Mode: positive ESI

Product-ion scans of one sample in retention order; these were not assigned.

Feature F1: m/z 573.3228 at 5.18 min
# peak_mz	Abund
125.096	558
133.084	346
171.101	260
189.112	262
227.129	999
385.216	494
415.232	365
555.315	329
570.325	262
571.342	668

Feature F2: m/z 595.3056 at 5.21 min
# peak_mz	Abund
199.128	66
211.136	74
229.166	64
323.257	80
407.203	118
408.205	62
592.356	138
593.324	237
593.406	77
595.309	999

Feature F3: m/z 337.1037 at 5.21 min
# peak_mz	Abund
151.109	111
181.073	118
220.106	101
227.064	101
267.083	104
275.089	104
294.119	98
335.224	579
335.267	98
337.106	999

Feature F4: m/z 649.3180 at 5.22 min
# peak_mz	Abund
145.087	86
177.118	89
277.096	87
486.263	99
646.330	105
646.370	92
646.426	120
647.354	263
647.416	282
649.321	999

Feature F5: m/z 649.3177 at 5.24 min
# peak_mz	Abund
133.089	87
135.084	87
215.130	89
239.164	111
461.214	108
645.420	126
646.413	225
647.347	415
647.396	241
649.322	999

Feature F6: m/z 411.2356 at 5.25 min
# peak_mz	Abund
99.047	120
133.103	162
163.109	120
211.100	190
225.129	120
277.102	108
409.234	140
409.272	136
409.313	266
411.234	999

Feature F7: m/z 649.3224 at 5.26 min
# peak_mz	Abund
151.111	243
163.110	368
199.131	294
209.154	243
645.418	282
645.878	282
646.354	486
646.417	501
647.283	235
647.383	999

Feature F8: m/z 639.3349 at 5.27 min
# peak_mz	Abund
89.058	137
97.101	105
136.119	104
189.112	126
451.226	133
636.389	135
636.433	107
637.309	105
637.354	401
639.338	999

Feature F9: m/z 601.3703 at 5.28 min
# peak_mz	Abund
133.085	66
154.083	105
199.131	71
227.121	74
253.152	61
413.250	87
415.236	78
441.260	60
598.351	136
599.376	999

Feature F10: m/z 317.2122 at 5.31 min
# peak_mz	Abund
125.096	66
135.119	54
147.119	43
215.146	60
263.239	81
271.205	82
279.233	77
281.252	46
299.258	48
317.213	999

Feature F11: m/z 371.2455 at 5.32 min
# peak_mz	Abund
93.066	87
97.102	89
107.088	91
171.103	71
191.129	83
268.267	109
353.267	89
369.244	74
369.327	120
371.242	999

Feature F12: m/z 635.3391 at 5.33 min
# peak_mz	Abund
133.088	154
199.139	89
249.116	98
319.245	106
337.238	103
632.334	113
632.367	97
632.877	86
633.370	455
635.342	999

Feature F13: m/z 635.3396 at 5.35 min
# peak_mz	Abund
177.111	106
215.137	193
383.299	114
411.237	106
447.240	130
632.357	221
632.421	130
633.359	688
633.460	108
635.345	999

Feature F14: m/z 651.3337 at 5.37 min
# peak_mz	Abund
149.095	148
184.072	199
293.210	144
335.216	164
429.244	159
648.381	319
649.312	471
649.363	203
649.399	194
651.333	999

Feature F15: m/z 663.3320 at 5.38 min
# peak_mz	Abund
119.086	58
133.084	131
151.111	115
249.107	131
303.182	67
475.223	75
476.230	73
660.407	122
661.387	175
663.334	999

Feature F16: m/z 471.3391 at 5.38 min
# peak_mz	Abund
105.071	289
125.099	294
157.102	321
405.160	999
417.309	352
423.175	904
435.322	473
453.338	794
454.339	363
469.308	820

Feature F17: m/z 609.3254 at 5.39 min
# peak_mz	Abund
87.043	57
133.083	56
199.133	75
227.128	75
239.162	57
421.221	143
422.221	100
437.214	154
607.345	140
609.328	999

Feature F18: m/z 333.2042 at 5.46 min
# peak_mz	Abund
124.118	90
127.042	90
145.098	81
187.112	136
211.043	84
216.102	93
262.137	84
271.194	84
293.209	116
333.202	999

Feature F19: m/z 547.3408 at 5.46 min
# peak_mz	Abund
133.106	162
183.106	151
242.137	145
387.238	191
511.305	154
544.299	242
544.337	339
544.795	162
545.345	891
547.346	999

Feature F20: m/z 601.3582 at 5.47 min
# peak_mz	Abund
89.062	251
189.115	267
227.126	999
228.132	242
397.225	353
413.257	296
415.230	767
585.330	302
598.338	274
599.355	681

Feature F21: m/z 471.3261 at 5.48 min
# peak_mz	Abund
179.111	82
193.083	103
210.134	121
312.235	79
321.240	92
387.158	88
454.322	90
469.265	172
469.312	436
471.331	999

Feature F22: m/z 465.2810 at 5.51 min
# peak_mz	Abund
83.085	67
127.080	74
172.136	82
221.025	74
236.133	70
381.255	65
385.277	68
419.167	101
463.273	74
465.284	999

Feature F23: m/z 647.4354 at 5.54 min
# peak_mz	Abund
133.088	171
215.132	103
310.683	111
335.184	99
335.207	126
371.198	118
644.391	145
645.363	213
645.409	336
647.435	999

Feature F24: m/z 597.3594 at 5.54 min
# peak_mz	Abund
120.083	108
125.097	123
281.194	90
577.328	97
594.330	101
594.375	159
594.848	135
595.337	396
595.857	111
597.362	999

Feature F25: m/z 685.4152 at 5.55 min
# peak_mz	Abund
89.060	163
133.084	229
184.071	151
682.360	233
682.415	337
682.889	165
683.376	632
683.406	628
683.858	138
685.423	999

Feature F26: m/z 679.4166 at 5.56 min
# peak_mz	Abund
184.072	125
215.130	94
335.203	74
491.311	95
676.397	158
676.908	124
677.389	386
677.460	111
677.877	83
679.412	999

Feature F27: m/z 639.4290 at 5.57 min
# peak_mz	Abund
89.056	536
121.067	401
133.085	524
227.129	715
305.243	407
437.280	438
621.410	382
636.336	573
637.345	789
639.420	999

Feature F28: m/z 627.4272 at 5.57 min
# peak_mz	Abund
137.133	312
169.121	323
609.405	380
624.032	999
624.310	359
624.348	437
624.391	302
624.837	359
625.330	702
625.377	697

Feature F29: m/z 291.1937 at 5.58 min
# peak_mz	Abund
93.069	88
95.037	77
135.086	118
190.071	90
194.108	88
201.124	88
209.208	79
212.108	112
230.104	101
291.193	999

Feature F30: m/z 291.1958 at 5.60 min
# peak_mz	Abund
109.102	918
150.063	541
179.148	606
185.097	606
193.128	999
270.149	524
271.198	918
276.171	705
281.166	590
289.159	688

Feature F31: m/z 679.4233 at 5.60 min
# peak_mz	Abund
125.003	96
184.071	96
309.171	90
491.323	114
659.392	84
676.374	150
676.400	169
676.878	83
677.369	593
679.418	999

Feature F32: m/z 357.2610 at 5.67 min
# peak_mz	Abund
109.112	58
119.085	45
121.101	55
179.033	50
229.111	51
261.119	56
299.232	51
335.187	47
355.297	59
357.264	999

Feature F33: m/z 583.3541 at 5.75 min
# peak_mz	Abund
89.061	115
109.100	124
189.042	119
307.266	164
565.369	137
580.345	196
580.848	137
581.347	583
581.842	203
583.354	999

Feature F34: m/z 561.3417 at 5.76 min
# peak_mz	Abund
133.088	99
189.113	88
190.120	86
264.249	107
307.265	225
558.367	137
559.325	386
559.385	338
559.824	127
561.345	999

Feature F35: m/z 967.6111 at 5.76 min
# peak_mz	Abund
121.067	28
307.268	40
869.560	28
963.514	74
963.583	91
964.535	67
964.585	107
964.672	38
965.580	76
967.615	999

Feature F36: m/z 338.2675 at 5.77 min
# peak_mz	Abund
121.099	58
195.119	49
257.221	45
279.229	70
303.275	45
304.168	64
309.100	56
319.186	53
336.226	117
338.265	999

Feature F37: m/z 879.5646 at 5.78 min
# peak_mz	Abund
87.043	46
253.144	41
781.526	147
782.521	51
864.492	46
875.510	96
876.559	90
877.478	118
877.543	145
879.565	999

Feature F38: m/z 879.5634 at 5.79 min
# peak_mz	Abund
133.084	55
578.326	42
781.526	132
875.486	71
875.531	103
876.495	75
877.013	75
877.446	39
877.538	95
879.564	999

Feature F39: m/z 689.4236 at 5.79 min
# peak_mz	Abund
184.071	421
229.155	447
293.222	427
465.305	532
483.306	927
606.426	559
671.410	657
686.402	907
687.376	999
687.426	703

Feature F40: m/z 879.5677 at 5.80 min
# peak_mz	Abund
89.061	52
781.534	134
782.524	59
875.524	73
875.630	54
876.539	94
877.467	87
877.518	68
877.552	75
879.564	999

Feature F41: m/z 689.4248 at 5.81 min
# peak_mz	Abund
163.149	316
245.133	341
483.311	999
606.425	363
653.407	554
671.421	420
686.422	305
686.915	356
687.429	812
689.419	996

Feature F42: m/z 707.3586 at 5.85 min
# peak_mz	Abund
177.112	89
184.077	103
211.095	59
307.261	143
587.425	132
607.436	108
703.459	102
704.464	280
705.405	118
707.362	999

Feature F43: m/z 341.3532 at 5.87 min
# peak_mz	Abund
296.296	655
297.297	91
323.264	48
341.354	999

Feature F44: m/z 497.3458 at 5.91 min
# peak_mz	Abund
133.084	40
184.074	86
307.260	73
323.253	30
446.282	31
494.292	61
494.790	32
495.297	59
495.336	116
497.345	999

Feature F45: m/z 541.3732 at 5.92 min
# peak_mz	Abund
125.097	53
227.124	29
307.264	34
323.263	35
357.227	42
538.319	149
538.825	97
539.329	219
539.833	46
541.371	999

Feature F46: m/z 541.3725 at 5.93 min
# peak_mz	Abund
133.089	36
307.262	27
323.262	26
527.318	36
538.322	102
538.813	43
538.842	33
539.324	218
539.829	33
541.370	999

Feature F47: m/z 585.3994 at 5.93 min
# peak_mz	Abund
185.126	27
267.156	29
279.231	28
307.259	65
323.259	50
582.352	183
582.850	226
583.364	130
583.839	55
585.399	999

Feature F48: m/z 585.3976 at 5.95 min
# peak_mz	Abund
83.087	24
93.070	25
317.258	25
323.258	56
397.259	31
582.356	190
582.856	103
583.322	66
583.381	149
585.397	999

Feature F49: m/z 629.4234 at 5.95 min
# peak_mz	Abund
89.060	49
97.102	54
121.104	55
133.087	80
611.401	77
626.382	486
626.878	246
627.396	275
627.890	49
629.428	999

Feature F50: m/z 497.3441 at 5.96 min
# peak_mz	Abund
89.060	30
97.102	26
133.091	28
184.073	77
236.148	26
307.261	74
494.313	83
494.799	29
495.313	103
497.345	999

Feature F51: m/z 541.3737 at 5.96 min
# peak_mz	Abund
213.111	36
227.130	40
357.227	67
383.201	62
401.214	38
527.317	80
538.328	191
538.824	130
539.328	292
541.371	999

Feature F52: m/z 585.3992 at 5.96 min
# peak_mz	Abund
89.062	73
95.086	55
133.086	51
175.098	50
277.230	46
279.236	41
582.352	317
582.850	81
583.366	166
585.396	999

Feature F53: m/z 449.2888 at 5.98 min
# peak_mz	Abund
93.067	77
159.116	59
177.118	71
247.092	59
259.149	73
307.262	112
447.216	87
447.273	79
447.319	61
449.286	999

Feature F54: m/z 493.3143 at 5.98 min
# peak_mz	Abund
81.071	118
89.061	113
141.095	108
177.112	101
184.073	166
261.223	108
312.271	108
323.251	118
491.299	436
493.314	999

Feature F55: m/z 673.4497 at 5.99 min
# peak_mz	Abund
134.095	50
307.260	72
449.312	42
467.314	55
485.327	56
655.428	44
670.394	137
670.431	91
671.394	213
673.453	999

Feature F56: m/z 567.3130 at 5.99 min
# peak_mz	Abund
95.085	83
199.133	86
223.130	72
265.143	70
308.267	71
323.261	97
564.322	101
565.335	152
565.377	198
567.318	999

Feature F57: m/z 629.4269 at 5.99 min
# peak_mz	Abund
125.099	31
133.088	59
199.095	30
307.266	70
323.257	33
324.272	27
626.379	246
626.880	66
627.395	181
629.425	999

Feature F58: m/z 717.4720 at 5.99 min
# peak_mz	Abund
89.062	60
307.264	76
659.413	46
677.417	45
686.444	43
713.440	57
714.458	106
715.431	150
715.914	45
717.473	999

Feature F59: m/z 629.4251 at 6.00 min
# peak_mz	Abund
89.061	45
177.112	23
199.132	40
265.185	24
307.262	54
626.385	176
626.877	46
627.389	124
627.877	37
629.423	999

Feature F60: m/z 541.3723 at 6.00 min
# peak_mz	Abund
89.060	25
125.095	22
133.085	44
307.262	62
371.240	23
538.322	52
538.824	45
539.259	26
539.353	120
541.371	999

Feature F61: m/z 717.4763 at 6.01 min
# peak_mz	Abund
133.086	48
215.129	63
337.200	49
415.186	41
419.231	45
699.469	45
713.913	50
714.430	123
715.430	166
717.477	999

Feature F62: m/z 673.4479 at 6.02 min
# peak_mz	Abund
97.100	36
199.125	65
215.127	32
307.258	55
467.314	46
653.402	35
669.742	35
670.416	122
671.431	118
673.450	999

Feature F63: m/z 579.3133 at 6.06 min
# peak_mz	Abund
177.114	100
189.111	76
199.131	120
301.141	200
307.265	386
545.407	298
575.334	76
576.866	137
577.346	202
579.316	999

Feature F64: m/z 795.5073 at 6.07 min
# peak_mz	Abund
215.128	85
791.517	65
791.965	70
792.464	75
792.516	66
793.400	93
793.477	313
793.535	185
793.978	99
795.511	999

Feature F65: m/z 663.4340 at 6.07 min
# peak_mz	Abund
133.087	85
189.116	59
223.129	120
475.343	105
645.427	78
660.419	80
661.392	280
661.442	92
661.902	78
663.429	999

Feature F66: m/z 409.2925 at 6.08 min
# peak_mz	Abund
81.073	43
133.105	36
157.102	77
211.172	43
239.155	48
282.142	45
306.156	39
307.266	55
407.272	48
409.292	999

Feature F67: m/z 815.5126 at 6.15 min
# peak_mz	Abund
199.095	16
729.411	32
731.426	17
811.550	27
812.492	28
812.556	18
813.001	15
813.496	29
813.534	21
815.512	999

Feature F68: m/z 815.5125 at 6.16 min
# peak_mz	Abund
171.067	10
215.131	9
287.147	12
551.299	12
729.403	40
730.412	18
811.558	17
812.546	15
813.513	9
815.512	999

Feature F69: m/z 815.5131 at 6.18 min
# peak_mz	Abund
271.153	10
287.148	10
375.199	9
463.252	9
551.306	9
729.403	35
811.556	18
812.574	13
813.503	14
815.514	999

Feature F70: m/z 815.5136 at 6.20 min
# peak_mz	Abund
133.087	16
243.121	9
729.403	31
730.409	12
811.496	7
811.560	30
812.475	8
812.565	11
813.476	12
815.512	999

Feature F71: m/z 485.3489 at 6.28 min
# peak_mz	Abund
89.061	300
121.065	134
133.085	430
165.092	100
177.110	269
247.202	128
291.232	266
359.205	636
360.211	96
485.343	999

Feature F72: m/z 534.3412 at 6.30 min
# peak_mz	Abund
89.060	82
133.087	96
177.112	61
439.753	42
523.340	45
531.384	999
531.837	50
532.326	51
532.389	447
534.336	787

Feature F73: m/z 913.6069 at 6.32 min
# peak_mz	Abund
85.104	7
89.059	9
319.211	9
909.521	10
909.664	19
910.562	16
910.660	29
911.513	15
911.583	15
913.605	999

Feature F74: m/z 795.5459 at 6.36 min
# peak_mz	Abund
89.059	8
791.488	9
791.601	17
792.526	6
792.601	10
793.479	7
793.526	20
793.600	6
795.544	999

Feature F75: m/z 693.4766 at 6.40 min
# peak_mz	Abund
690.520	6
693.476	999

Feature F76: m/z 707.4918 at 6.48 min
# peak_mz	Abund
704.543	7
707.492	999

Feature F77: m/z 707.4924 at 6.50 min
# peak_mz	Abund
704.542	7
707.492	999

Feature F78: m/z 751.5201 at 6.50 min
# peak_mz	Abund
748.571	8
751.518	999

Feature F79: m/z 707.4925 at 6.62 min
# peak_mz	Abund
704.545	6
707.492	999

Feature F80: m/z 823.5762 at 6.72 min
# peak_mz	Abund
183.101	10
227.119	12
819.532	27
819.621	18
820.025	47
820.484	13
820.525	13
821.488	25
821.566	19
823.575	999

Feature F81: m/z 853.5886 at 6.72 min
# peak_mz	Abund
307.262	10
369.318	10
565.405	9
849.517	11
849.640	18
850.011	10
850.560	15
850.620	14
851.554	17
853.586	999

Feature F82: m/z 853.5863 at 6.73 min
# peak_mz	Abund
177.113	7
183.099	8
291.201	8
341.304	7
849.535	9
849.633	17
850.631	8
851.530	11
851.579	11
853.588	999

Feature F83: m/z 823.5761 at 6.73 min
# peak_mz	Abund
89.063	9
184.073	19
355.284	9
819.526	31
819.626	12
820.024	22
820.538	15
820.631	18
821.559	22
823.575	999

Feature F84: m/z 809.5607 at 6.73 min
# peak_mz	Abund
159.102	8
167.109	9
177.086	8
395.198	8
805.600	10
806.525	13
806.915	7
807.467	10
807.532	17
809.561	999

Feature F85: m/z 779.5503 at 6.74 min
# peak_mz	Abund
133.091	13
775.499	41
775.589	11
775.997	54
776.495	29
776.566	12
776.596	13
777.456	11
777.513	24
779.546	999

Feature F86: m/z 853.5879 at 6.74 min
# peak_mz	Abund
133.083	15
307.263	11
662.368	9
849.514	9
849.561	10
849.634	24
850.027	10
850.636	10
851.528	33
853.586	999

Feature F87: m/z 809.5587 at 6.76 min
# peak_mz	Abund
177.113	11
215.128	12
352.250	9
805.499	11
805.553	9
805.608	19
806.604	8
807.536	21
807.614	9
809.559	999

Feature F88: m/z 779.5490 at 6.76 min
# peak_mz	Abund
89.060	9
133.085	11
775.493	39
775.992	39
776.499	35
776.577	12
777.006	10
777.439	12
777.527	19
779.548	999

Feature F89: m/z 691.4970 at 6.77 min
# peak_mz	Abund
133.085	18
177.111	14
687.945	115
688.440	61
688.510	14
688.937	25
688.968	22
689.441	39
689.471	32
691.497	999

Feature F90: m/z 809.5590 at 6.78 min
# peak_mz	Abund
89.058	9
133.087	8
187.136	11
805.504	9
805.609	15
806.476	7
806.600	9
807.473	9
807.542	17
809.560	999

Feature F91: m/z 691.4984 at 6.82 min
# peak_mz	Abund
133.084	24
270.318	14
355.279	12
687.442	26
687.940	201
688.445	62
688.949	29
689.435	16
689.481	24
691.496	999

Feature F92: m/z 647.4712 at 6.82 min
# peak_mz	Abund
89.061	13
133.089	12
177.113	17
184.073	15
643.916	174
644.416	108
644.924	38
645.413	26
645.441	23
647.470	999

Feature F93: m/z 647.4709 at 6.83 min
# peak_mz	Abund
89.061	26
133.086	22
177.111	19
283.262	19
643.415	17
643.914	196
644.415	101
644.918	59
645.450	35
647.470	999

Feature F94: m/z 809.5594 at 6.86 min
# peak_mz	Abund
805.512	8
805.609	16
806.510	6
806.612	9
807.458	6
807.493	6
807.541	10
809.559	999

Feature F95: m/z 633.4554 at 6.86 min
# peak_mz	Abund
89.061	18
133.085	22
144.078	9
166.091	8
184.071	14
629.923	8
630.403	9
630.515	8
631.437	29
633.455	999

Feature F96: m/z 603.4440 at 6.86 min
# peak_mz	Abund
89.060	52
133.084	23
177.111	18
283.264	36
599.891	199
600.389	143
600.896	56
601.422	33
601.867	11
603.445	999

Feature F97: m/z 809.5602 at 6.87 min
# peak_mz	Abund
805.521	9
805.611	19
806.006	6
806.505	8
806.609	7
807.461	9
807.523	12
809.561	999

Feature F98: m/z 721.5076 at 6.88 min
# peak_mz	Abund
133.087	5
184.076	8
283.262	10
718.423	6
718.478	13
718.557	6
719.419	7
719.479	18
721.508	999

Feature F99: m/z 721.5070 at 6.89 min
# peak_mz	Abund
184.072	10
283.264	13
718.478	6
719.396	11
719.450	12
719.495	11
721.507	999

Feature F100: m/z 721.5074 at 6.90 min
# peak_mz	Abund
184.073	5
283.260	5
309.272	6
718.461	5
719.448	8
721.507	999

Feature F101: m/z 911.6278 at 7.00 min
# peak_mz	Abund
177.111	6
283.263	13
907.591	64
907.670	13
908.595	37
908.679	12
909.606	19
911.628	999

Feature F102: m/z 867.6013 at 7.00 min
# peak_mz	Abund
133.087	12
177.109	6
283.263	23
863.571	60
863.659	14
864.566	24
865.402	6
865.572	17
865.629	12
867.600	999

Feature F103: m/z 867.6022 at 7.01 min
# peak_mz	Abund
89.062	8
133.090	5
215.125	6
283.263	7
863.569	45
863.644	16
864.573	42
864.647	9
865.581	16
867.602	999

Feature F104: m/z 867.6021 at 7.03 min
# peak_mz	Abund
133.087	6
145.099	5
283.261	6
863.567	61
864.576	52
864.653	11
865.579	26
867.602	999

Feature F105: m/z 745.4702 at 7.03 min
# peak_mz	Abund
89.060	179
133.087	266
177.111	208
283.264	689
284.267	158
483.373	114
742.981	181
743.495	380
743.553	247
745.467	999

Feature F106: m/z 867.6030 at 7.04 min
# peak_mz	Abund
283.262	8
309.283	7
863.568	72
863.657	15
864.577	38
864.651	15
865.575	25
867.602	999

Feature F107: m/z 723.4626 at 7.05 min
# peak_mz	Abund
283.265	72
721.507	999

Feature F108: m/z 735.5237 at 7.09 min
# peak_mz	Abund
133.083	6
283.262	12
284.267	6
731.495	16
731.567	10
732.498	31
733.454	19
733.495	22
735.523	999

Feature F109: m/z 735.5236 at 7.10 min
# peak_mz	Abund
283.263	11
731.489	12
732.495	26
733.441	14
733.498	24
735.523	999

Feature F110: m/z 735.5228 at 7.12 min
# peak_mz	Abund
133.086	6
731.490	21
732.497	31
732.567	7
733.453	17
733.500	35
735.522	999

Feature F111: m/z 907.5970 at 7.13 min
# peak_mz	Abund
103.076	6
133.084	17
177.112	6
309.280	7
310.284	10
625.354	10
903.589	6
903.653	10
905.580	9
907.596	999

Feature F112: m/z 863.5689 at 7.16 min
# peak_mz	Abund
103.074	9
133.087	14
177.113	13
215.128	10
309.281	16
310.279	10
581.317	11
859.611	9
861.553	16
863.571	999

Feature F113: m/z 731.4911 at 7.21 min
# peak_mz	Abund
85.102	22
89.062	17
133.087	15
144.079	12
728.451	22
728.503	15
728.958	15
729.465	27
729.953	15
731.490	999

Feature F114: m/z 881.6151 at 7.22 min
# peak_mz	Abund
133.087	9
309.280	26
467.378	10
877.557	51
877.658	17
878.197	9
878.551	21
879.492	11
879.555	26
881.615	999

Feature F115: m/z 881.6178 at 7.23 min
# peak_mz	Abund
133.086	12
309.279	22
310.279	10
877.554	31
877.658	16
878.052	13
878.557	25
879.557	23
879.603	30
881.617	999

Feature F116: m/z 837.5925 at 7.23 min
# peak_mz	Abund
89.060	13
283.267	12
309.277	22
833.454	8
833.525	47
833.641	14
834.531	33
835.520	22
835.549	24
837.590	999

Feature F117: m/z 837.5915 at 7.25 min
# peak_mz	Abund
133.088	10
309.274	13
833.505	21
833.541	18
833.633	16
834.487	14
834.564	13
835.012	8
835.554	27
837.590	999

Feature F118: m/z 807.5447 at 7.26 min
# peak_mz	Abund
89.061	6
184.072	15
283.262	11
309.280	8
551.304	11
803.585	11
804.511	22
805.018	17
805.514	14
807.545	999
